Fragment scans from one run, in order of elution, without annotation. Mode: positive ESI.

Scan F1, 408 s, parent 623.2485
strong (>30%): 623.2471
medium (5-30%): 179.1115 217.1222 249.1034 306.0554 331.9457 365.1299 369.1862 377.2137 416.9483 467.3864 488.2123 510.2968 519.2421 563.2227 573.1611 579.2618 584.3091

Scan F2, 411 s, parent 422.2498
strong (>30%): 250.1040 362.2261 422.2523
medium (5-30%): 193.1000 251.0924 253.1687 254.1883 269.1883 270.1008 272.2780 278.0992 279.1710 310.1254 333.1777 363.2358 365.1313 376.3197 381.2220

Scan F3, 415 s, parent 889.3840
strong (>30%): 889.3799
medium (5-30%): 195.1134 253.1027 275.1775 312.1263 327.2188 373.8818 387.2299 423.3701 473.2422 568.3219 581.3676 717.3066 815.4513 829.3638 830.3589 857.2753 886.3331

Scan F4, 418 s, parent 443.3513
strong (>30%): 191.1142 249.1610 269.1956 425.3327 443.3552
medium (5-30%): 189.0931 191.0819 191.1776 192.0753 201.1640 218.1645 232.1769 253.1914 254.0854 271.2048 322.1461 374.2659 426.3364

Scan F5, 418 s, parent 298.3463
strong (>30%): 298.3445
medium (5-30%): 170.1017 186.2199 186.2391 219.0741 243.2086 250.1697 275.1187
weak (<5%): 194.9260

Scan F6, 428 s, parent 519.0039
strong (>30%): 517.3509
medium (5-30%): 183.1204 197.1334 280.0911 294.2234 303.2239 311.2248 354.2428 425.3065 442.4900 449.1444 456.3309 458.3126 471.2938 498.4280 500.1020 504.2247 516.3392

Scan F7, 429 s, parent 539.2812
strong (>30%): 225.1101
medium (5-30%): 183.1062 226.1090 226.1278 233.1268 243.1302 245.0640 246.1130 270.1097 285.1258 301.2835 303.1635 308.1812 340.2208 377.0099 383.6912 384.6986 537.3138

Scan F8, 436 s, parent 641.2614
strong (>30%): 536.2363 608.2595 609.2575 621.2444 639.2491 639.4207
medium (5-30%): 225.1414 355.2003 393.1184 418.1753 510.2751 549.2162 551.2264 562.2111 569.2484 586.3140 589.1923 613.1887

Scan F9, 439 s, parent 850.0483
strong (>30%): 808.0048 809.0017
medium (5-30%): 268.9328 299.1612 299.2563 363.2713 381.2964 391.7950 465.0835 483.2328 507.3006 521.1713 560.4211 575.5068 696.5057 744.6085 786.4280 799.4626

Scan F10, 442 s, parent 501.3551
strong (>30%): 175.1092 201.1297 207.0202 272.1332 294.1649 301.2164 353.2455 359.0461 396.8515 406.8929 423.1343 434.5039 435.3138 472.3127 483.1443 487.1181 489.3090 499.3414

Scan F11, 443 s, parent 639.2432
strong (>30%): 517.2256 535.2356 552.2385 553.2441 561.2127 579.2251 580.2271 621.2316 639.2399
medium (5-30%): 480.2173 506.1918 507.2352 518.2277 536.2349 551.2271 562.2127 581.2371 622.2424

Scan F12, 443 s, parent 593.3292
strong (>30%): 593.3286
weak (<5%): 191.0672 209.1166 213.0916 293.2824 307.1521 310.2147 313.1717 319.2169 411.2674 425.3317 431.2628 434.9343 521.3533 537.3073 546.4144 578.2527 591.4262

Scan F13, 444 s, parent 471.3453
strong (>30%): 176.1593 197.0611 199.1236 236.1731 240.1281 275.2385 281.1508 298.1906 315.0403 329.1816 335.3170 339.2299 341.2736 343.0696 373.2175 407.3324 425.3398 469.3455

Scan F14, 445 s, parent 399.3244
strong (>30%): 175.1557 177.1288 189.1659 191.1807 195.1303 203.1744 209.1569 217.1968 221.1496 221.1912 274.2253 309.2778 317.2495 341.2149 371.0907 376.1690 381.3241 382.3151

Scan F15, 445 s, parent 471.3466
strong (>30%): 199.1480 204.1882 215.1549 230.1991 235.1719 244.1705 271.1624 290.1851 295.2405 297.2224 319.2456 327.2406 367.1534 368.1425 408.3348 411.3039 451.7158 469.2475

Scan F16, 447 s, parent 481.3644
strong (>30%): 481.3646
medium (5-30%): 224.1308 479.2590 479.3196
weak (<5%): 214.0871 218.1176 220.0972 245.1908 258.0403 280.2661 305.2466 330.2752 333.2219 333.9757 337.0966 340.1859 383.3192 462.1933

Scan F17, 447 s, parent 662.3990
strong (>30%): 662.3972
weak (<5%): 184.0715 214.1407 241.1602 295.1733 315.1945 317.0303 397.2168 449.2552 479.3718 491.1806 501.2279 527.3342 528.3310 528.3636 549.3019 577.3067 659.2921

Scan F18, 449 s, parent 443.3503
strong (>30%): 173.0960 181.1189 187.1414 199.1485 203.1386 207.1370 216.0930 235.1473 241.1610 273.1872 283.2585 286.1886 340.3177 355.2891 381.3243 383.2437 407.3554 425.3382

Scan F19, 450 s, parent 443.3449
strong (>30%): 175.1488 181.1194 199.1483 211.1033 237.1136 243.2107 247.1473 248.1513 275.2481 285.1159 300.1801 315.2281 333.2567 363.1969 372.1563 407.3491 423.3257 425.2977

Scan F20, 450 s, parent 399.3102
strong (>30%): 399.3077
medium (5-30%): 199.1481 211.1455 217.0161 217.1947 245.0573 256.1678 256.3034 281.2213 284.9295 296.0730 313.0127 316.1247 330.2068 355.2112 371.0717 379.0049 382.2943

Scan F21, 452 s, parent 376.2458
strong (>30%): 264.1191 316.2255 376.2430
medium (5-30%): 181.0997 192.0988 209.1279 309.1191 317.1995 327.2404 329.1463 355.2312 360.2908 374.3637

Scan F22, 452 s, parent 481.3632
strong (>30%): 481.3633
medium (5-30%): 217.0727 311.0052 392.2457 426.8177 433.2779 439.3103 479.2401 479.3025
weak (<5%): 173.0912 187.1066 193.1241 267.1768 282.9008 299.1660 313.2628 317.2464 478.3575

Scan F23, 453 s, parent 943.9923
strong (>30%): 481.3654 483.3792
medium (5-30%): 173.1012 300.1614 305.1599 367.2033 480.1958 484.3839 501.3833 502.3925 540.4151 564.5080 626.2079 675.4186 863.3792 883.4904 892.8428
weak (<5%): 481.2544

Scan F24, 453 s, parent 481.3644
strong (>30%): 481.3652
medium (5-30%): 190.1003 199.0844 213.1317 217.1902 219.1479 224.1733 265.1978 331.2599 333.1902 343.2156 354.2069 399.1515 411.3305 413.2179 415.0873 463.3127 479.3450

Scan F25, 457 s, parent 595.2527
strong (>30%): 595.2549
medium (5-30%): 475.2066 535.2306 536.2383 553.2781 554.2784 567.2602 579.2697
weak (<5%): 225.0747 225.1711 242.1245 249.1147 302.1386 413.3726 503.2432 508.2499 522.2387 538.2548

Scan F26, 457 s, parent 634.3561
strong (>30%): 190.0508 574.3300 634.3594
medium (5-30%): 177.0160 214.1606 233.1534 261.1672 278.1757 279.2081 296.2071 320.1848 368.0434 393.2361 462.2051 514.3051 563.1097 574.5804 615.5040

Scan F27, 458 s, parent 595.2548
strong (>30%): 553.2811 595.2549
medium (5-30%): 503.2519 521.2542 524.2389 535.2382 554.2810 579.2576 580.2687 593.3279
weak (<5%): 187.0898 257.1523 273.1865 277.1015 493.2573 502.7170 515.2192 555.2766

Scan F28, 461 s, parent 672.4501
strong (>30%): 196.1320 210.1516 214.1430 314.1962 441.2965 527.3431 541.3469
medium (5-30%): 186.1468 197.1385 215.1455 228.1571 276.1909 414.2547 415.2479 427.2739 542.3506 614.3596 654.4460

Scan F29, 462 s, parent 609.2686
strong (>30%): 609.2677
medium (5-30%): 531.2600 547.2278 549.2539 579.2521 606.2469 607.2626
weak (<5%): 184.0776 231.1691 251.1507 337.1085 384.2692 457.3215 476.2209 519.2424 531.2271 533.2731 550.2554

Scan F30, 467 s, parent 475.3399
strong (>30%): 251.0472 307.1152 363.1695
medium (5-30%): 201.0865 205.1535 229.1605 239.1408 252.0469 257.1544 269.2291 272.1905 276.2787 313.2167 327.2458 335.2377 342.3282 370.3290 430.3421

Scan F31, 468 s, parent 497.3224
strong (>30%): 497.3276
medium (5-30%): 178.0991 192.1421 222.1381 232.1752 243.1387 277.1160 284.1643 305.1682 336.1624 401.7942 411.1797 422.2041 424.4069 436.8182 450.3236 494.2790 495.3502

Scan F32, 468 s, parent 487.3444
strong (>30%): 469.3324 470.3312
medium (5-30%): 171.1191 179.9654 211.1216 219.1320 225.1668 233.2030 237.1510 243.2235 327.2710 330.2462 343.0229 423.3256 424.3333 425.3415 441.3871 485.3599

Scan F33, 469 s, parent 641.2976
strong (>30%): 641.2949
medium (5-30%): 553.2409 609.2737 639.2581 639.4543
weak (<5%): 299.8221 476.2212 479.2168 493.1834 508.2423 512.5760 551.1943 552.2406 567.2114 579.2175 581.2698 595.1293 610.2714

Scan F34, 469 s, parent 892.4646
strong (>30%): 892.4645
medium (5-30%): 200.1005 219.1381 283.2528 326.3004 347.2005 395.2124 395.2879 448.3379 455.1666 459.2523 609.2503 619.4262 783.4390 832.4583 835.4390 857.5307 890.5735

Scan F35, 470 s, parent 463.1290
strong (>30%): 223.0667 225.0434 299.0631 300.0573
medium (5-30%): 180.1437 197.1280 205.0139 219.1160 226.0457 227.0257 227.0430 229.0186 249.1606 257.1754 276.2781 281.0547 355.0714 460.2701

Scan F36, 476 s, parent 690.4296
strong (>30%): 690.4290
medium (5-30%): 207.0942 207.1371 221.1304 230.0760 263.0944 289.2473 339.1693 361.1759 436.1125 439.1606 480.2979 505.3636 545.2169 575.3762 635.0059 671.4221 688.5587

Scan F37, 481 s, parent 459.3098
strong (>30%): 219.2059 245.1501 315.2296 459.3072
medium (5-30%): 191.1054 195.1200 199.1517 201.1258 201.1662 227.1426 241.1584 259.1675 316.2282 333.1900 408.3443 443.3513 447.2080 457.3685

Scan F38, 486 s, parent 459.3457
strong (>30%): 205.1208 421.3440 422.3506
medium (5-30%): 191.1049 201.1289 203.1046 203.1753 215.1755 231.1343 233.1550 265.1924 275.2167 283.2010 385.3113 403.3344 439.3578 456.3596 457.3676

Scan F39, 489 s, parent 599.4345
strong (>30%): 319.1919 337.2047
medium (5-30%): 338.2063 355.2144

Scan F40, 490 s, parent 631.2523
strong (>30%): 511.2447 537.2292 538.2291 555.2353
medium (5-30%): 283.2459 335.1388 366.1633 395.0055 417.2474 427.2395 499.2611 523.4878 556.2394 563.1547 580.3766 581.2267 596.4541 613.2381

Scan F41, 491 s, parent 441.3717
strong (>30%): 175.1494 177.1630 187.1538 189.1643 192.1804 203.1807 219.1734 227.1042 231.0818 243.2103 253.1963 309.2177 315.2787 341.2724 383.3070 397.3148 405.3554 423.3564

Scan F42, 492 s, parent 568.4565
strong (>30%): 368.3512
medium (5-30%): 311.2930 312.2976 328.3235 369.3515 394.3638 568.4589
weak (<5%): 203.0669 203.1435 270.0888 331.2206 347.0881 356.1879 366.2559 395.3868 455.3387 562.3776

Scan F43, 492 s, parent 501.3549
strong (>30%): 501.3519
medium (5-30%): 181.1209 182.1117 221.0385 239.0948 249.0928 253.1778 268.1004 273.1774 288.1861 295.0124 309.1193 326.2426 348.9157 373.3240 423.3212 499.3657 499.4124

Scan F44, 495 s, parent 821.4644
strong (>30%): 821.4628
weak (<5%): 187.1591 241.1336 327.6595 368.9093 370.2231 395.2004 396.2304 456.3189 489.0874 493.4153 495.3484 564.2161 595.2199 666.5317 668.5778 701.4002 759.8426

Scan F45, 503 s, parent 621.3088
strong (>30%): 621.3083
medium (5-30%): 433.1536 436.1335 447.1414 531.2270 532.2473 533.2559 545.2543 546.2499 549.2488 561.2494 562.2527 565.2458 591.2568 592.2554 593.2983 594.2759 619.4472

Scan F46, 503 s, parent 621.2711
strong (>30%): 561.2502 621.2708
medium (5-30%): 531.2368 533.2561 559.2409 562.2527 563.2563 591.2645 592.2610 593.2722 594.2795
weak (<5%): 488.2148 506.2364 532.2543 534.2493 589.2477 595.2823 618.3913

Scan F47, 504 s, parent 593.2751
strong (>30%): 593.2763
medium (5-30%): 280.1536 530.3466 531.3467 533.2545 534.2641 590.3663 591.2652 591.3712
weak (<5%): 217.1367 235.1469 262.1403 418.2164 470.3180 479.2364 505.2313 590.2479 590.4241

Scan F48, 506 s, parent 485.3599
strong (>30%): 175.1537 181.0812 203.1424 206.1263 227.1435 334.2523 359.2652 397.2900 408.3376 420.2801 439.3676 443.3150 445.7970 449.3328 481.3565 482.3824 483.3057 483.3785

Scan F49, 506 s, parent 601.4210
strong (>30%): 447.2891 505.3358 543.3782 544.3801 598.4210 599.4188
medium (5-30%): 197.1406 239.0914 255.1653 389.2516 390.2548 409.2667 491.2738 503.2170 506.3459 521.3923 541.3401 562.3289

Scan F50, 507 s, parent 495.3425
strong (>30%): 495.3439
medium (5-30%): 236.1616 245.1692 383.1999 477.3370 492.3676 493.3319
weak (<5%): 175.1466 177.0890 180.0719 189.0924 254.1334 258.2338 313.2763 335.2187 441.2169 450.1586 459.3209

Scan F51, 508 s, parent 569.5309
strong (>30%): 569.5313
medium (5-30%): 164.0753 213.1680 235.2479 241.1936 250.1444 281.1338 291.1785 299.1577 313.2039 313.2926 318.2556 331.2169 332.2103 333.2452 335.2220
weak (<5%): 267.1218 483.1866

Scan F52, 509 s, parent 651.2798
strong (>30%): 539.2419 540.2451 651.2770
medium (5-30%): 266.1548 280.0815 297.1236 322.1794 541.2514 561.4448 575.2720 583.2234 589.3857 591.2808 592.2550 593.2676 594.1779 595.1592 615.2603

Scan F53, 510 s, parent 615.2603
strong (>30%): 537.2211 539.2411 612.4113 612.9145
medium (5-30%): 174.0610 210.0806 220.1762 228.0799 245.1346 251.0914 263.1271 263.1470 271.2154 295.1182 340.2929 538.2277 540.2457 613.4141

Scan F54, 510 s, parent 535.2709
strong (>30%): 535.2692
medium (5-30%): 507.2792
weak (<5%): 226.0434 251.0550 266.9946 282.0551 285.0030 303.0173 355.0715 365.2092 447.2238 461.2298 475.2991 478.9633 506.2252 508.2764 517.2684 533.2864

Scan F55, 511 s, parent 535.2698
strong (>30%): 535.2672
medium (5-30%): 193.0919 233.1967 253.1280 281.0468 299.0610 355.0682 357.0620 363.1751 447.2306 463.2839 507.2804
weak (<5%): 234.0133 326.9715 389.3800 433.9518 476.1939 533.3521

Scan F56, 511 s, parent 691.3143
strong (>30%): 691.3125
medium (5-30%): 629.4108 689.4529
weak (<5%): 183.1121 267.2077 356.2671 364.1407 373.2139 381.2956 438.2554 441.2711 569.3970 572.1201 587.3350 625.2586 638.3855 661.3066 662.3014

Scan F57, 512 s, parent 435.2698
strong (>30%): 185.1316 193.1216 210.1400 243.1725 262.1432 287.1558 323.2589 324.1497 326.2852 354.3708 360.2054 366.0244 367.1948 375.3062 379.2056 390.2638 399.3251 404.3525

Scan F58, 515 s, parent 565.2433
strong (>30%): 503.2462 565.2426
medium (5-30%): 247.2423 265.2484 452.2191 475.2471 492.2166 493.2623 504.2473 505.2188 521.2547 522.2585 537.2546 538.2560
weak (<5%): 309.2866 421.2334 478.2325 493.2223

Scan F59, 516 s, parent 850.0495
strong (>30%): 808.0016
medium (5-30%): 191.1096 231.1050 243.0282 284.0381 285.1548 395.1730 420.3598 434.3332 478.3698 504.4896 527.3339 620.5626 809.0082 809.9977 814.5394 846.5549 847.5174

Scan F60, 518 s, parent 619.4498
strong (>30%): 617.4153
medium (5-30%): 178.1602 190.0489 193.0939 229.0986 284.1378 307.2139 311.3105 330.1690 408.2984 441.3815 505.2838 506.2855 544.2532 590.2547 591.3788 616.4471 619.4473

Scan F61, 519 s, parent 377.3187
strong (>30%): 377.3171
medium (5-30%): 171.1208 183.1207 196.1178 201.0853 211.1474 219.0989 222.1422 223.1542 226.1699 249.1623 267.2095 267.2706 293.2272 329.1898 348.3188 358.2028

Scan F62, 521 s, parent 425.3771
strong (>30%): 175.1486 187.1485 189.1618 201.1642 203.1773 215.1810 217.1940 227.1766 229.1966 231.2127 255.2126 257.2254 269.2254 283.2413 295.2393 325.2864 407.3666 425.3735

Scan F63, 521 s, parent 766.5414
strong (>30%): 766.5427
medium (5-30%): 457.7619
weak (<5%): 184.0700 197.1417 232.0578 300.0323 324.1816 349.1972 371.3194 471.2692 476.2932 496.2899 513.3076 523.1224 554.4435 578.5218 689.4602 764.5487

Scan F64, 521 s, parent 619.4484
strong (>30%): 561.2530 562.2502
medium (5-30%): 183.1219 190.0469 195.1349 221.0765 243.0445 251.1496 313.2739 393.3569 415.2737 416.2622 455.2741 557.4263 563.2483 563.4194 616.4199 617.4037

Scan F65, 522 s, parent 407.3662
strong (>30%): 189.1605 229.1991 283.2374 391.2998 407.3625
medium (5-30%): 175.1494 191.1699 215.1019 215.1779 217.1932 227.1248 233.2162 249.1647 255.2124 257.2262 269.2227 337.2954 388.3328

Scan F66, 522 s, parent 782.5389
strong (>30%): 184.0771 201.0361 313.1225 404.3134 554.3233 582.3593 782.5322
medium (5-30%): 203.0508 312.1135 320.2562 330.1449 390.2974 498.2982 566.3682 583.3704 612.3710 764.5233 765.5303

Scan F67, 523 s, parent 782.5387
strong (>30%): 184.0725 201.0348 203.0537 390.2965 554.3332 582.3649 612.3748 782.5363
medium (5-30%): 312.1219 313.1249 320.2574 321.2567 404.3120 568.3403 583.3764 613.3785 764.5225 765.5197

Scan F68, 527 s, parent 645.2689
strong (>30%): 645.2695
medium (5-30%): 181.0998 221.1773 235.1637 255.0771 294.0517 307.1328 319.2249 322.1567 339.2564 351.1441 363.2169 532.2853 570.2458 586.2598 601.2723 613.2404 627.4344

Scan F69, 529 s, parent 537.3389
strong (>30%): 193.0463 477.3118 537.3371
medium (5-30%): 211.1474 213.0831 214.0837 229.0017 242.1579 265.0736 269.9835 287.1400 305.1136 365.1896 366.1956 367.1486 423.2129 535.3326 535.3618

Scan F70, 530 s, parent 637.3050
strong (>30%): 635.2801 637.3054
medium (5-30%): 198.0715 210.0401 239.2437 244.1661 252.1248 260.9850 264.0457 271.1172 337.0192 385.3317 393.0939 431.8232 524.2770 575.2579 576.3769 631.2104

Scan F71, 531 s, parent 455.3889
strong (>30%): 315.2655 316.2731 455.3890
medium (5-30%): 173.1353 185.1307 201.1641 205.2020 217.1983 225.1590 227.1868 239.1788 283.2437 401.2271 405.3536 406.3549 423.3593 424.3652 453.3249

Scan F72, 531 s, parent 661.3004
strong (>30%): 459.2172 473.2357 487.2489 505.3425 515.2415 516.2445 575.2681 576.2652 659.2822 661.3024
medium (5-30%): 389.2505 419.3110 474.2345 503.2544 548.2748 563.3746 600.4244 659.4235

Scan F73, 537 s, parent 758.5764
strong (>30%): 184.0718 257.2243 274.2537 275.2369 286.2740 292.2642 560.5037
medium (5-30%): 268.2628 276.2380 280.2654 287.2770 293.2671 300.2896 310.2769 396.3461 542.4912 561.5053 578.5160

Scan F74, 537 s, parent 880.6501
strong (>30%): 441.3728 451.3178 452.3217
medium (5-30%): 377.3180 378.3245 442.3759 469.3321
weak (<5%): 433.3006 449.3499 453.3258 470.3317

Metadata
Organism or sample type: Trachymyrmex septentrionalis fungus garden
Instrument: maXis
Material: fungus garden
Extract: dichloromethane/methanol
Method: C18 reversed phase, ESI, maXis Q-TOF
Data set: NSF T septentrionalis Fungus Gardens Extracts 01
